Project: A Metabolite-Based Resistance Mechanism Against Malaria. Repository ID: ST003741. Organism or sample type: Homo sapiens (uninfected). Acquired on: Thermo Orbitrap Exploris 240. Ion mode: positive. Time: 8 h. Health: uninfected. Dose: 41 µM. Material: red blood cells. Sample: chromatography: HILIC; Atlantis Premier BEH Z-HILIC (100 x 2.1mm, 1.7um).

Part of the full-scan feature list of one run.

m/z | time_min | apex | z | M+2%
202.2275 | 11.53 | 6.7e4 | - | -
890.7048 | 11.55 | 8.3e4 | - | -
74.0951 | 11.56 | 1.1e5 | - | -
83.0602 | 11.58 | 1.8e5 | - | -
474.1030 | 11.59 | 9.5e4 | - | -
284.2063 | 11.61 | 1.3e5 | - | -
841.3884 | 11.61 | 1.0e5 | - | -
100.1118 | 11.64 | 1.8e5 | - | -
757.2000 | 11.64 | 6.0e4 | - | -
132.1016 | 11.66 | 2.9e5 | - | -
411.2960 | 11.66 | 9.0e4 | 1 | -
796.9467 | 11.66 | 7.2e4 | - | -
370.2462 | 11.67 | 6.0e4 | - | -
88.0755 | 11.69 | 2.4e5 | - | -
206.6503 | 11.70 | 8.2e4 | - | -
890.7059 | 11.72 | 1.7e5 | - | -
357.2330 | 11.72 | 1.3e5 | - | -
757.2499 | 11.72 | 6.7e4 | - | -
115.1227 | 11.73 | 3.8e5 | - | -
843.7779 | 11.73 | 7.0e4 | - | -
797.0533 | 11.75 | 1.6e5 | - | -
890.8819 | 11.75 | 1.3e5 | - | -
852.1378 | 11.75 | 6.0e4 | - | -
179.6269 | 11.76 | 9.4e4 | - | -
115.1227 | 11.78 | 3.6e5 | - | -
137.0454 | 11.78 | 2.5e5 | - | -
357.2348 | 11.78 | 1.7e5 | - | -
306.0927 | 11.78 | 7.7e4 | - | -
446.2599 | 11.78 | 6.4e4 | - | -
194.1172 | 11.80 | 3.6e5 | - | -
357.2635 | 11.80 | 1.7e5 | - | -
357.2604 | 11.80 | 1.7e5 | - | -
503.1794 | 11.80 | 6.3e4 | - | -
309.1288 | 11.80 | 6.2e4 | - | -
757.3007 | 11.81 | 6.1e4 | - | -
358.2463 | 11.83 | 3.2e5 | - | -
292.0958 | 11.83 | 9.1e4 | - | -
797.3170 | 11.83 | 7.7e4 | - | -
860.8353 | 11.83 | 6.3e4 | - | -
428.2860 | 11.84 | 2.0e5 | 1 | -
796.9999 | 11.84 | 1.7e5 | - | -
890.7644 | 11.84 | 1.5e5 | - | -
797.2637 | 11.84 | 1.4e5 | - | -
74.0978 | 11.84 | 1.1e5 | - | -
797.1060 | 11.84 | 1.1e5 | - | -
843.6098 | 11.84 | 8.0e4 | - | -
408.9916 | 11.84 | 8.0e4 | - | -
199.6414 | 11.84 | 7.3e4 | - | -
303.0675 | 11.84 | 6.9e4 | - | -
393.0176 | 11.86 | 1.8e5 | - | -
843.7248 | 11.86 | 9.5e4 | - | -
428.0271 | 11.86 | 8.5e4 | - | -
178.0084 | 11.86 | 5.9e4 | - | -
113.1071 | 11.87 | 4.5e5 | - | -
697.1002 | 11.87 | 4.5e5 | 1 | 6
719.0822 | 11.87 | 2.0e5 | 1 | -
841.1107 | 11.87 | 1.5e5 | 2 | -
799.2639 | 11.87 | 7.6e4 | - | -
438.3781 | 11.87 | 6.5e4 | - | -
482.0911 | 11.89 | 3.1e5 | 1 | -
387.0096 | 11.89 | 2.0e5 | 1 | -
138.0580 | 11.89 | 1.5e5 | - | -
890.5874 | 11.89 | 1.4e5 | - | -
273.9879 | 11.89 | 1.1e5 | - | -
797.3687 | 11.89 | 8.7e4 | - | -
486.1046 | 11.89 | 6.1e4 | - | -
520.0378 | 11.89 | 5.9e4 | - | -
841.6667 | 11.89 | 5.9e4 | - | -
137.0455 | 11.90 | 4.9e5 | 1 | 6
350.0509 | 11.90 | 8.9e4 | - | -
232.9614 | 11.90 | 7.2e4 | - | -
273.1382 | 11.92 | 6.1e4 | - | -
336.1396 | 11.95 | 1.4e5 | - | -
249.1077 | 11.97 | 1.2e5 | - | -
891.0002 | 12.01 | 1.1e5 | - | -
425.1958 | 12.01 | 6.8e4 | - | -
335.0633 | 12.03 | 1.1e5 | - | -
175.1438 | 12.07 | 3.4e5 | 1 | -
504.1230 | 12.07 | 1.1e5 | 1 | -
441.1907 | 12.07 | 9.0e4 | - | -
115.0878 | 12.09 | 2.1e5 | - | -
178.0584 | 12.09 | 1.9e5 | - | -
110.0710 | 12.09 | 1.3e5 | - | -
184.0785 | 12.09 | 1.1e5 | - | -
274.1030 | 12.09 | 7.8e4 | - | -
200.0403 | 12.09 | 7.5e4 | - | -
194.1172 | 12.10 | 3.7e5 | - | -
254.9933 | 12.10 | 1.8e5 | - | -
261.0134 | 12.10 | 9.3e4 | - | -
161.0932 | 12.10 | 9.2e4 | - | -
890.4700 | 12.12 | 8.8e4 | - | -
258.0015 | 12.12 | 6.5e4 | - | -
194.1172 | 12.15 | 3.7e5 | - | -
841.6108 | 12.15 | 9.5e4 | - | -
891.2353 | 12.15 | 6.9e4 | - | -
111.0550 | 12.15 | 5.9e4 | - | -
843.6111 | 12.17 | 1.0e5 | - | -
843.6663 | 12.17 | 9.7e4 | - | -
852.1384 | 12.17 | 8.6e4 | - | -
130.0860 | 12.20 | 1.5e5 | - | -
